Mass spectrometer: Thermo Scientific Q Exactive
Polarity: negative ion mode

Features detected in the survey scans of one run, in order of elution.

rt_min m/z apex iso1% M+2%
13.72 230.039 1.4e5 - -
13.72 227.065 1.3e5 - -
13.72 287.086 8.1e4 - -
13.72 309.068 6.7e4 - -
13.72 331.145 4.9e4 - -
13.72 167.044 4.7e4 - -
13.74 272.108 4.6e5 - -
13.74 128.035 4.1e5 7 -
13.74 102.056 2.8e5 - -
13.74 168.028 1.0e5 - -
13.74 76.012 8.9e4 - -
13.74 248.973 8.0e4 - -
13.74 231.023 5.5e4 - -
13.76 242.098 1.8e5 - -
13.76 389.126 5.4e4 - -
13.79 320.047 3.0e5 - -
13.79 462.114 1.7e5 16 -
13.79 272.086 7.2e4 - -
13.79 100.004 7.1e4 - -
13.79 197.567 5.1e4 - -
13.79 305.093 4.7e4 - -
13.79 273.070 4.2e4 - -
13.81 290.119 3.3e5 - -
13.81 104.069 2.2e5 - -
13.81 267.057 5.9e4 - -
13.81 75.029 5.0e4 - -
13.81 152.035 4.6e4 - -
13.81 156.005 4.5e4 - -
13.83 134.047 1.5e5 - -
13.83 85.999 1.4e5 - -
13.83 161.994 6.3e4 - -
13.83 112.937 6.3e4 - -
13.86 316.117 2.6e5 - -
13.86 100.933 2.4e5 - -
13.86 116.921 1.7e5 - -
13.86 279.000 7.8e4 - -
13.86 242.080 7.8e4 - -
13.86 105.032 5.3e4 - -
13.86 191.069 4.8e4 - -
13.88 231.060 4.2e5 7 -
13.88 186.038 3.6e5 - -
13.88 234.958 1.4e5 - -
13.88 262.024 8.1e4 - -
13.88 202.003 6.5e4 - -
13.88 356.977 6.3e4 - -
13.88 243.953 6.2e4 - -
13.88 327.079 4.5e4 - -
13.88 216.034 4.0e4 - -
13.88 201.906 4.0e4 - -
13.90 314.930 4.3e5 - -
13.90 214.048 1.9e5 - -
13.90 458.192 1.2e5 - -
13.90 104.002 9.5e4 - -
13.90 415.142 9.3e4 - -
13.90 208.020 9.2e4 - -
13.90 471.085 7.2e4 - -
13.90 290.894 6.2e4 - -
13.90 118.011 6.2e4 - -
13.90 268.041 5.7e4 - -
13.90 253.042 4.7e4 - -
13.90 159.993 4.5e4 - -
13.90 200.023 4.2e4 - -
13.93 237.953 4.5e5 - -
13.93 116.921 2.1e5 - -
13.93 113.926 1.1e5 - -
13.93 193.911 9.6e4 - -
13.95 132.900 4.2e5 - -
13.95 196.902 3.6e5 - -
13.95 218.942 3.2e5 - -
13.95 196.904 2.8e5 - -
13.95 223.984 2.5e5 - -
13.95 270.889 1.4e5 - -
13.95 350.860 1.3e5 - -
13.95 200.945 1.1e5 - -
13.95 122.025 9.3e4 - -
13.95 114.020 7.4e4 - -
13.95 97.931 7.3e4 - -
13.95 156.998 7.3e4 - -
13.95 219.942 4.8e4 - -
13.98 336.859 3.1e5 - -
13.98 92.975 3.0e5 - -
13.98 116.888 1.6e5 - -
13.98 117.056 8.9e4 - -
13.98 456.808 7.7e4 - -
13.98 492.879 5.9e4 - -
13.98 158.009 4.6e4 - -
14.00 314.877 3.6e5 - -
14.00 118.942 2.3e5 - -
14.00 178.963 2.1e5 - -
14.00 330.842 1.9e5 - -
14.00 254.949 1.4e5 - -
14.00 198.883 1.2e5 - -
14.00 274.863 1.2e5 - -
14.00 218.905 1.2e5 - -
14.00 134.844 1.2e5 - -
14.00 198.919 8.8e4 - -
14.00 171.910 8.7e4 - -
14.00 314.864 6.7e4 - -
14.00 318.149 6.7e4 - -
14.00 74.988 5.3e4 - -
14.00 224.836 4.8e4 - -
14.00 126.056 4.2e4 - -
14.00 272.905 4.2e4 - -
14.00 256.890 4.2e4 - -
14.02 143.915 4.2e5 - -
14.02 276.842 4.0e5 12 -
14.02 79.957 4.0e5 - -
14.02 88.988 3.5e5 - -
14.02 254.894 3.2e5 - -
14.02 292.895 2.6e5 - -
14.02 176.917 2.6e5 - -
14.02 236.883 2.0e5 - -
14.02 97.964 2.0e5 - -
14.02 180.883 1.9e5 - -
14.02 261.838 1.8e5 - -
14.02 98.924 1.1e5 - -
14.02 98.987 9.5e4 - -
14.02 177.888 9.2e4 - -
14.02 412.844 9.2e4 - -
14.02 178.950 8.1e4 - -
14.02 181.878 6.5e4 - -
14.02 100.960 6.3e4 - -
14.02 316.873 5.3e4 - -
14.02 176.941 4.6e4 - -
14.02 181.881 4.5e4 - -
14.02 218.913 4.3e4 - -
14.02 251.867 4.3e4 - -
14.05 166.014 2.5e5 - -
14.05 198.881 2.0e5 - -
14.05 176.933 7.8e4 - -
14.05 159.085 6.1e4 - -
14.05 128.045 5.8e4 - -
14.07 77.015 2.5e5 - -
14.07 194.891 2.4e5 - -
14.07 116.969 1.3e5 - -
14.07 175.937 1.2e5 - -
14.07 88.004 1.1e5 - -
14.07 470.897 5.3e4 - -
14.07 96.974 5.2e4 - -
14.07 180.890 4.8e4 - -
14.07 187.905 4.6e4 - -
14.09 320.827 2.4e5 - -
14.09 318.827 1.9e5 - -
14.09 314.829 1.7e5 - -
14.09 451.116 1.6e5 - -
14.09 317.828 1.5e5 - -
14.09 134.945 1.3e5 - -
14.09 96.968 1.1e5 - -
14.09 319.828 9.5e4 - -
14.09 316.827 9.4e4 - -
14.09 350.172 5.2e4 - -
14.09 75.029 4.7e4 - -
14.09 136.942 4.2e4 - -
14.12 217.854 3.4e5 - -
14.12 270.925 2.9e5 - -
14.12 292.837 1.5e5 - -
14.12 254.910 1.2e5 - -
14.12 159.893 1.1e5 - -
14.12 309.856 1.1e5 - -
14.12 336.878 1.0e5 - -
14.12 223.984 9.8e4 - -
14.12 173.009 7.7e4 - -
14.12 227.830 7.6e4 - -
14.12 178.844 6.1e4 - -
14.12 180.842 5.7e4 - -
14.12 238.000 5.4e4 - -
14.12 318.867 4.7e4 - -
14.14 273.883 4.5e5 - -
14.14 314.930 4.4e5 17 -
14.14 161.913 4.1e5 - -
14.14 218.942 3.5e5 - -
14.14 240.871 3.1e5 - -
14.14 196.904 2.7e5 - -
14.14 274.879 2.5e5 - -
14.14 133.014 2.3e5 - -
14.14 238.870 1.9e5 - -
14.14 237.871 1.8e5 - -
14.14 214.859 1.7e5 - -
14.14 285.001 1.7e5 - -
14.14 234.872 1.6e5 - -
14.14 232.883 1.4e5 - -
14.14 156.895 1.3e5 - -
14.14 239.871 1.2e5 - -
14.14 176.895 1.1e5 - -
14.14 242.873 1.1e5 - -
14.14 158.893 1.0e5 - -
14.14 138.890 9.2e4 - -
14.14 284.919 8.7e4 - -
14.14 161.894 7.7e4 - -
14.14 356.977 6.6e4 - -
14.14 204.904 4.6e4 - -
14.16 235.953 2.8e5 - -
14.16 162.893 2.5e5 - -
14.16 132.923 2.5e5 - -
14.16 278.000 2.3e5 - -
14.16 248.072 1.7e5 - -
14.16 159.970 1.7e5 - -
14.16 160.892 1.6e5 - -
14.16 100.933 1.4e5 - -
14.16 234.958 1.4e5 - -
